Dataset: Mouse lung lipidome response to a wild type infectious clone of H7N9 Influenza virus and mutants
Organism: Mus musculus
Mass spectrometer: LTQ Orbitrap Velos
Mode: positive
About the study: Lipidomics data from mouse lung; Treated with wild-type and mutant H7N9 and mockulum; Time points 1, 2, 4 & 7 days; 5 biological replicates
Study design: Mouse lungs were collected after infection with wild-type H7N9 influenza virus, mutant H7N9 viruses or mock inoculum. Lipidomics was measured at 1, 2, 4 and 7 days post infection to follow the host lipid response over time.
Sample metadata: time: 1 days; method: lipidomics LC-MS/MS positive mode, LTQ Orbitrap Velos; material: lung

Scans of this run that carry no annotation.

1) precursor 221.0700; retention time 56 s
118.984 ... 251
119.996 ... 57
133.975 ... 126
137.082 ... 372
157.976 ... 65
159.007 ... 59
159.990 ... 209
161.022 ... 261
161.082 ... 225
162.006 ... 1000
165.092 ... 53
175.985 ... 974
179.042 ... 82
179.092 ... 175
179.977 ... 91
180.017 ... 332
193.996 ... 197
203.110 ... 48

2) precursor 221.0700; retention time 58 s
87.122 ... 47
123.069 ... 47
133.020 ... 88
137.062 ... 124
141.119 ... 33
146.993 ... 21
148.161 ... 26
151.031 ... 49
160.963 ... 685
161.939 ... 111
163.193 ... 71
165.152 ... 135
175.054 ... 83
175.979 ... 273
177.093 ... 64
179.056 ... 1000
179.980 ... 405
191.078 ... 26
203.139 ... 422
204.219 ... 49

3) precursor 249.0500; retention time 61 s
145.028 ... 29
159.023 ... 115
161.002 ... 28
161.038 ... 36
161.097 ... 25
163.017 ... 25
173.013 ... 35
187.018 ... 32
189.033 ... 59
189.053 ... 46
203.012 ... 252
205.028 ... 1000
206.030 ... 108
207.064 ... 116

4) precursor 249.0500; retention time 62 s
163.127 ... 24
165.208 ... 32
173.193 ... 47
176.175 ... 36
189.106 ... 116
190.145 ... 21
191.164 ... 60
193.148 ... 24
204.954 ... 1000
205.989 ... 187
221.850 ... 37
231.096 ... 164
232.075 ... 25

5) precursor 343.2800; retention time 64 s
101.140 ... 98
105.076 ... 176
118.994 ... 464
189.046 ... 80
211.199 ... 163
225.169 ... 114
228.109 ... 150
231.232 ... 1000
231.958 ... 147
243.135 ... 420
245.771 ... 97
271.302 ... 168
283.031 ... 179
297.312 ... 319
298.231 ... 299
298.997 ... 310
301.112 ... 224
301.943 ... 222
309.183 ... 89
312.340 ... 129
325.203 ... 784
326.190 ... 249

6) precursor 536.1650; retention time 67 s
147.066 ... 60
149.045 ... 609
167.056 ... 119
221.084 ... 125
223.064 ... 120
225.043 ... 46
239.095 ... 61
281.051 ... 901
299.062 ... 1000
326.967 ... 53
341.018 ... 109
344.977 ... 228
355.071 ... 28
359.029 ... 157
415.037 ... 488
503.108 ... 30

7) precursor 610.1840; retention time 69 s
149.045 ... 156
167.056 ... 28
221.084 ... 286
239.095 ... 131
266.999 ... 50
281.051 ... 149
285.010 ... 277
299.062 ... 187
344.978 ... 40
355.070 ... 1000
400.985 ... 103
415.037 ... 82
418.996 ... 63

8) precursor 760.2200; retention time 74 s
207.015 ... 72
267.031 ... 121
281.007 ... 823
282.027 ... 284
283.032 ... 423
343.238 ... 140
355.031 ... 185
356.049 ... 102
357.049 ... 97
371.280 ... 121
416.205 ... 67
417.180 ... 53
429.146 ... 271
430.065 ... 278
431.266 ... 387
503.145 ... 323
504.252 ... 470
505.090 ... 1000
575.638 ... 145
642.451 ... 57
724.620 ... 89
743.118 ... 198

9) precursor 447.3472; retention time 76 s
83.090 ... 25
99.137 ... 142
141.060 ... 617
149.131 ... 84
167.096 ... 24
271.955 ... 22
289.092 ... 1000
289.833 ... 23
307.209 ... 443
307.881 ... 23
343.057 ... 101
349.358 ... 26
384.377 ... 40
402.392 ... 73
429.406 ... 63
431.104 ... 646
431.998 ... 21

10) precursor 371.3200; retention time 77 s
101.060 ... 46
111.044 ... 145
116.968 ... 145
129.055 ... 126
147.065 ... 21
192.897 ... 21
195.036 ... 1000
196.039 ... 37
268.949 ... 71
310.997 ... 84
329.007 ... 87
353.044 ... 30

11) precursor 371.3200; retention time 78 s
111.051 ... 56
128.940 ... 337
146.976 ... 293
195.023 ... 49
241.091 ... 302
259.085 ... 1000
310.840 ... 21
327.082 ... 22
328.935 ... 181
329.843 ... 22
330.713 ... 33
353.230 ... 70
354.270 ... 46
355.023 ... 300
356.048 ... 20

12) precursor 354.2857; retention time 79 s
103.025 ... 1000
175.021 ... 703
255.184 ... 27
267.050 ... 79
291.247 ... 75
294.012 ... 21
296.016 ... 27
309.217 ... 79
311.271 ... 21
312.858 ... 102
313.811 ... 36
318.124 ... 32
330.765 ... 22
336.298 ... 125
337.278 ... 328

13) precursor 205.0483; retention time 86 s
121.102 ... 73
144.879 ... 99
145.993 ... 35
147.112 ... 143
149.086 ... 91
161.181 ... 49
162.051 ... 30
163.940 ... 1000
187.071 ... 197
188.147 ... 123

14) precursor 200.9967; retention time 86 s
100.957 ... 91
115.980 ... 79
118.967 ... 167
125.972 ... 51
133.991 ... 79
136.954 ... 55
139.988 ... 33
140.996 ... 50
142.004 ... 228
157.027 ... 397
159.006 ... 168
159.970 ... 1000
160.014 ... 127
170.010 ... 62
173.993 ... 56
175.038 ... 41
177.981 ... 274
185.033 ... 58

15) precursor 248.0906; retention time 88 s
122.029 ... 20
192.123 ... 23
201.835 ... 60
203.148 ... 115
204.020 ... 340
205.024 ... 1000
207.263 ... 45
213.094 ... 24
230.103 ... 196
231.062 ... 227

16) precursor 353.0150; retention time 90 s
109.004 ... 208
113.138 ... 112
135.109 ... 57
137.160 ... 85
151.122 ... 89
193.168 ... 55
195.085 ... 83
197.200 ... 64
219.126 ... 95
237.218 ... 53
277.177 ... 58
293.339 ... 69
294.265 ... 110
295.072 ... 80
309.071 ... 120
312.070 ... 185
312.901 ... 129
317.334 ... 216
325.292 ... 87
334.248 ... 145
335.342 ... 1000
336.214 ... 227

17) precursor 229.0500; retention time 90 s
115.964 ... 34
125.972 ... 17
139.988 ... 23
140.996 ... 128
154.003 ... 114
159.006 ... 448
169.000 ... 12
169.027 ... 104
170.035 ... 17
185.047 ... 30
187.037 ... 176
195.018 ... 14
197.033 ... 130
198.041 ... 12
201.016 ... 14
229.048 ... 1000

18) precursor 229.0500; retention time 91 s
61.074 ... 88
89.078 ... 134
117.091 ... 87
119.057 ... 34
129.163 ... 46
141.003 ... 74
144.075 ... 90
145.172 ... 219
155.143 ... 361
157.005 ... 477
157.941 ... 207
170.217 ... 297
176.191 ... 364
183.220 ... 169
201.119 ... 158
210.246 ... 114
211.215 ... 1000
212.076 ... 253

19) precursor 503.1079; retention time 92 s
186.996 ... 71
221.103 ... 168
280.958 ... 1000
282.285 ... 103
298.771 ... 75
341.077 ... 202
360.886 ... 55
362.439 ... 62
391.059 ... 76
414.988 ... 297
422.170 ... 149
439.190 ... 80
440.364 ... 91
442.919 ... 141
457.445 ... 60
458.117 ... 92
458.884 ... 99
461.785 ... 78
477.464 ... 119
485.235 ... 424
486.275 ... 399
495.367 ... 82

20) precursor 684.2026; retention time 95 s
147.066 ... 33
149.045 ... 316
167.057 ... 53
207.032 ... 28
221.084 ... 363
223.063 ... 29
225.043 ... 313
239.095 ... 184
241.952 ... 24
266.999 ... 32
281.052 ... 133
285.010 ... 211
299.062 ... 171
341.018 ... 737
355.070 ... 502
359.029 ... 1000
400.986 ... 134
418.995 ... 61
429.089 ... 374
475.009 ... 64
618.290 ... 24
651.347 ... 31

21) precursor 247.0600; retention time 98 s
143.012 ... 21
157.027 ... 109
159.006 ... 28
159.042 ... 25
171.017 ... 26
185.022 ... 42
187.038 ... 51
201.017 ... 208
203.032 ... 1000
204.017 ... 44
204.036 ... 75
247.059 ... 378

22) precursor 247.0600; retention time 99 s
177.134 ... 29
191.207 ... 23
202.996 ... 1000
203.994 ... 202
219.250 ... 27
229.171 ... 103
230.157 ... 25

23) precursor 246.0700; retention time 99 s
158.022 ... 113
159.006 ... 21
186.054 ... 129
201.017 ... 176
203.033 ... 1000

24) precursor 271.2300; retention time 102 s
109.127 ... 41
113.074 ... 61
123.093 ... 28
129.111 ... 81
155.120 ... 56
157.905 ... 69
169.195 ... 73
173.123 ... 92
193.138 ... 51
197.181 ... 38
200.041 ... 85
213.250 ... 67
215.197 ... 38
217.249 ... 99
225.275 ... 106
227.016 ... 81
229.149 ... 42
230.047 ... 55
233.209 ... 93
235.200 ... 125
253.273 ... 1000
254.174 ... 515

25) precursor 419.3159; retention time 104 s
71.067 ... 55
127.033 ... 751
149.023 ... 155
167.061 ... 34
219.060 ... 46
265.237 ... 84
275.066 ... 1000
293.122 ... 479
345.317 ... 64
355.303 ... 59
356.225 ... 126
357.158 ... 52
360.978 ... 43
371.893 ... 36
374.283 ... 120
376.971 ... 45
377.820 ... 36
378.871 ... 138
383.058 ... 59
401.386 ... 193
402.246 ... 73
410.677 ... 38

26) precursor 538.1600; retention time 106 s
149.045 ... 979
150.043 ... 125
151.042 ... 290
167.055 ... 184
169.053 ... 83
221.085 ... 120
223.064 ... 121
225.060 ... 85
281.051 ... 782
282.052 ... 285
283.048 ... 856
299.062 ... 953
300.062 ... 473
301.059 ... 1000
343.014 ... 152
344.975 ... 115
346.974 ... 351
361.025 ... 160
415.037 ... 138
416.035 ... 112
417.035 ... 953
505.106 ... 79

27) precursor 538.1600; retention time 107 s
281.048 ... 93
282.103 ... 37
283.051 ... 101
505.193 ... 413
521.120 ... 1000
521.939 ... 44

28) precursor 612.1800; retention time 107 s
149.045 ... 227
151.042 ... 44
167.055 ... 46
221.084 ... 312
222.086 ... 66
223.081 ... 100
239.094 ... 139
281.052 ... 106
282.053 ... 57
283.047 ... 85
285.009 ... 237
286.010 ... 112
287.006 ... 193
299.061 ... 144
301.056 ... 131
355.070 ... 550
356.070 ... 364
357.067 ... 1000
401.985 ... 51
402.983 ... 168
417.035 ... 130
420.992 ... 63

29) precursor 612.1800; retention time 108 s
220.977 ... 59
223.033 ... 42
281.039 ... 34
283.054 ... 31
355.006 ... 487
356.032 ... 387
356.998 ... 1000
370.967 ... 25
372.427 ... 31
373.123 ... 77
417.208 ... 29
491.271 ... 25
579.290 ... 65
594.518 ... 34
595.312 ... 66

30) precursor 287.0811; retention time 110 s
117.020 ... 27
124.829 ... 30
169.065 ... 30
170.935 ... 35
176.984 ... 1000
186.962 ... 33
189.139 ... 41
204.920 ... 84
213.168 ... 25
221.164 ... 30
227.010 ... 191
230.973 ... 27
233.110 ... 23
242.119 ... 54
244.086 ... 20
245.115 ... 86
245.997 ... 25
255.220 ... 43
259.260 ... 24
269.052 ... 323
270.195 ... 196
